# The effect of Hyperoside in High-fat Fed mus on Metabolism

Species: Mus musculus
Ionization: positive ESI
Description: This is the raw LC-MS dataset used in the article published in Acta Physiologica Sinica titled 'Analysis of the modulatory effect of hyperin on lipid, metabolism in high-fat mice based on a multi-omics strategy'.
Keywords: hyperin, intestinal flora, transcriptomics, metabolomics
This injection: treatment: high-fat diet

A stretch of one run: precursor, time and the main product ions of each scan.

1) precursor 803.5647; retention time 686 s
mz[341.2469]=100
mz[359.2575]=35
mz[323.2362]=30
mz[339.2316]=14
mz[377.2798]=9
mz[379.2948]=9
mz[305.2255]=8
mz[357.2422]=6
mz[213.1632]=6
mz[355.2634]=6
mz[221.1537]=4
mz[173.1322]=4
mz[87.0920]=4
mz[215.1427]=4

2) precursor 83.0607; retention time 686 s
mz[56.0502]=100
mz[83.0608]=60
mz[55.0549]=18
mz[59.0498]=5

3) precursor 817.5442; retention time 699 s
mz[339.2313]=100
mz[321.2209]=32
mz[357.2421]=30
mz[331.0806]=22
mz[371.2575]=17
mz[353.2470]=11
mz[229.1222]=10
mz[269.1895]=9
mz[375.2521]=7
mz[389.2685]=5
mz[335.2365]=4

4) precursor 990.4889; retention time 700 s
mz[371.2574]=100
mz[424.3049]=33
mz[353.2468]=33
mz[389.2677]=8
mz[335.2363]=7
mz[406.2940]=4

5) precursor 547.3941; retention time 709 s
mz[445.3419]=100
mz[70.0657]=60
mz[463.3524]=42
mz[475.3521]=16
mz[350.3047]=12
mz[457.3422]=12
mz[493.3633]=8
mz[348.2885]=7
mz[367.3307]=6
mz[150.0911]=4

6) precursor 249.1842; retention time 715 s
mz[249.1865]=100
mz[121.1011]=97
mz[107.0856]=46
mz[93.0702]=43
mz[135.1166]=40
mz[81.0703]=25
mz[231.1738]=23
mz[95.0857]=22
mz[137.0959]=22
mz[133.1010]=19
mz[79.0546]=18
mz[67.0548]=17
mz[147.1166]=14
mz[213.1635]=13
mz[149.0959]=12
mz[119.0855]=12
mz[83.0859]=12
mz[153.0906]=12
mz[151.1115]=11
mz[109.1013]=11
mz[123.0440]=11
mz[91.0544]=10
mz[203.1789]=10
mz[131.0854]=8
mz[167.1060]=7
mz[111.0806]=6
mz[99.0807]=6
mz[135.0801]=6

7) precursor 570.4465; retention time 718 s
mz[70.0657]=100
mz[377.3519]=54
mz[408.3943]=20
mz[363.3361]=10
mz[570.4525]=9
mz[552.5316]=8
mz[284.2950]=7
mz[334.3104]=6
mz[182.0810]=6
mz[332.2941]=5
mz[98.0967]=5
mz[432.3957]=5
mz[391.3675]=4
mz[266.2834]=4
mz[176.0910]=4

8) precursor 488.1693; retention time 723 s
mz[201.0543]=100
mz[429.2741]=60
mz[121.0648]=32
mz[351.2313]=19
mz[323.2365]=19
mz[393.2529]=19
mz[411.2635]=18
mz[369.2422]=9
mz[358.2735]=7
mz[341.2471]=7
mz[447.2826]=6
mz[333.2209]=6
mz[244.0600]=5
mz[305.2259]=5

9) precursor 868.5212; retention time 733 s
mz[341.2467]=100
mz[359.2571]=28
mz[323.2361]=20

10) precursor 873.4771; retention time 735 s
mz[381.2391]=100
mz[417.2603]=68
mz[342.2501]=29
mz[341.2467]=25
mz[343.2537]=13
mz[415.2440]=9
mz[360.2605]=8
mz[359.2574]=7
mz[399.2497]=6
mz[324.2398]=5

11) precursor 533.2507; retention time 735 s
mz[449.1825]=100
mz[467.1933]=46
mz[433.1896]=12
mz[490.2092]=9
mz[431.1726]=9
mz[421.1879]=8
mz[451.2019]=7
mz[481.1718]=7
mz[415.1764]=5
mz[413.1613]=5
mz[339.1450]=4

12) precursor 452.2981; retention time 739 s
mz[339.2312]=100
mz[321.2206]=86
mz[257.1531]=70
mz[269.1896]=28
mz[239.1423]=25
mz[357.2420]=14
mz[281.1899]=12
mz[211.1478]=11
mz[283.1679]=10
mz[352.2446]=6
mz[271.1685]=6
mz[83.0861]=6
mz[265.1577]=5
mz[297.2206]=5
mz[95.0860]=5
mz[60.0451]=5
mz[109.1012]=4
mz[231.1375]=4

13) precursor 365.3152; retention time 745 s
mz[348.2890]=100
mz[365.3154]=95
mz[72.0824]=63
mz[89.1089]=11
mz[72.0779]=9
mz[95.0871]=7
mz[109.1027]=6
mz[81.0716]=6
mz[133.1012]=4

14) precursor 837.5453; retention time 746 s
mz[429.2604]=100
mz[430.2640]=16
mz[431.2724]=16

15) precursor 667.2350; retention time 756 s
mz[205.0468]=100
mz[215.0675]=17
mz[229.0835]=13
mz[216.0756]=10
mz[184.0723]=5

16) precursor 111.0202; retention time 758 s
mz[97.0098]=100
mz[88.0046]=49
mz[87.0045]=15
mz[106.0150]=15
mz[96.0097]=7
mz[98.0076]=7

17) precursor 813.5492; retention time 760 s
mz[184.0731]=100
mz[353.2468]=65
mz[335.2361]=47
mz[371.2572]=27
mz[343.2623]=12
mz[389.2676]=10
mz[325.2518]=9
mz[189.1272]=7
mz[195.1377]=7
mz[229.1580]=6
mz[317.2258]=6
mz[86.0968]=6

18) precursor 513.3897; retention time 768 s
mz[429.3468]=100
mz[70.0657]=79
mz[334.3100]=19
mz[150.0910]=13
mz[459.3581]=10
mz[72.0814]=6
mz[351.3360]=5
mz[341.3043]=5
mz[441.3467]=4

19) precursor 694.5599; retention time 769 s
mz[318.2997]=100
mz[60.0451]=55
mz[300.2892]=32
mz[282.2786]=20

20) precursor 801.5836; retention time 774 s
mz[355.2625]=100
mz[373.2729]=22
mz[184.0731]=16
mz[356.2657]=11
mz[337.2518]=7
mz[245.1532]=6
mz[357.2729]=6
mz[213.1634]=4
mz[319.2418]=4

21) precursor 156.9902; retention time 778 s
mz[105.0732]=100
mz[115.9642]=66
mz[133.1042]=44
mz[133.9745]=30
mz[74.9380]=13
mz[77.0422]=9
mz[134.1080]=6
mz[106.0767]=6
mz[128.0888]=5
mz[123.0836]=5
mz[93.0369]=4

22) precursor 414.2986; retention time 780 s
mz[414.3038]=100
mz[76.0398]=100
mz[201.1635]=88
mz[215.1792]=86
mz[339.2675]=81
mz[321.2568]=75
mz[158.0811]=68
mz[161.1323]=66
mz[175.1480]=54
mz[355.2625]=53
mz[95.0858]=51
mz[135.1168]=50
mz[81.0704]=49
mz[159.1165]=49
mz[147.1165]=48
mz[121.1012]=44
mz[109.1011]=44
mz[149.1326]=40
mz[107.0858]=37
mz[145.1008]=34
mz[133.1011]=32
mz[273.2336]=30
mz[151.0751]=28
mz[213.1631]=27
mz[177.1272]=26
mz[189.1638]=26
mz[105.0701]=25
mz[327.2665]=25

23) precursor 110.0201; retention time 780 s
mz[87.0044]=100
mz[96.0096]=39
mz[97.0098]=32
mz[88.0046]=17
mz[106.0148]=6

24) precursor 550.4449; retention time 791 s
mz[550.4520]=100
mz[532.4354]=84
mz[85.0288]=58
mz[389.3042]=46
mz[123.0441]=31
mz[184.0731]=25
mz[60.0815]=17
mz[62.0607]=15
mz[109.1015]=7
mz[472.4112]=6
mz[104.1072]=6
mz[361.3100]=5
mz[491.3406]=5
mz[144.1017]=4
mz[95.0860]=4
mz[81.0702]=4
mz[57.0705]=4

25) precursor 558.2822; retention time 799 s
mz[379.1407]=100
mz[435.2036]=89
mz[433.1877]=61
mz[415.1773]=35
mz[405.1934]=33
mz[417.1940]=25
mz[395.1717]=24
mz[431.1721]=14
mz[413.1617]=13
mz[399.1828]=13
mz[489.2354]=13
mz[425.2201]=11
mz[453.2152]=11
mz[423.2016]=10
mz[361.1276]=9
mz[402.1584]=8
mz[419.1703]=7
mz[476.2300]=7
mz[471.2241]=6
mz[397.1678]=6
mz[411.1432]=6
mz[474.2130]=5
mz[255.0524]=5
mz[387.1821]=5
mz[449.1839]=5
mz[539.5223]=5
mz[189.0063]=5
mz[301.1095]=5

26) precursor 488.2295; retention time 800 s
mz[465.2142]=100
mz[447.2032]=71
mz[391.1770]=31
mz[373.1666]=26
mz[389.1613]=22
mz[203.0210]=19
mz[429.1927]=17
mz[445.2678]=11
mz[371.1507]=10
mz[427.1762]=8
mz[488.2259]=8
mz[445.1927]=7
mz[176.9921]=7
mz[483.2235]=5
mz[353.1398]=5
mz[355.1542]=5
mz[466.2161]=5
mz[463.1988]=5
mz[109.1013]=4

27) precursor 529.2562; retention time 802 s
mz[465.2141]=100
mz[142.0262]=93
mz[447.2031]=42
mz[391.1772]=21
mz[389.1619]=13
mz[488.2319]=12
mz[483.2254]=11
mz[203.0209]=9
mz[373.1657]=7
mz[184.0731]=6
mz[104.1071]=6
mz[445.1834]=4
mz[143.0299]=4

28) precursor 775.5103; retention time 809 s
mz[399.2498]=100
mz[417.2605]=93
mz[184.0732]=20
mz[440.2767]=12
mz[400.3412]=9
mz[85.0274]=4

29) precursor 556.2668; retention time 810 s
mz[391.1771]=100
mz[487.2195]=48
mz[431.1720]=44
mz[433.1878]=37
mz[469.2087]=34
mz[451.1979]=11
mz[492.2250]=10
mz[415.1769]=10
mz[413.1619]=9
mz[337.1306]=8
mz[414.1937]=8
mz[538.5178]=8
mz[510.2356]=7
mz[189.0054]=6
mz[284.2943]=6
mz[443.1831]=6
mz[409.1873]=6
mz[474.2135]=5
mz[373.1650]=5
mz[266.2840]=5

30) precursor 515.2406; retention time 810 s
mz[391.1771]=100
mz[431.1718]=40
mz[433.1877]=18
mz[487.2194]=16
mz[124.0392]=12
mz[413.1605]=11
mz[415.1770]=11
mz[469.2095]=10
mz[414.1936]=8
mz[189.0056]=7
mz[451.1972]=7
mz[373.1660]=6
mz[337.1311]=5
mz[409.1901]=5
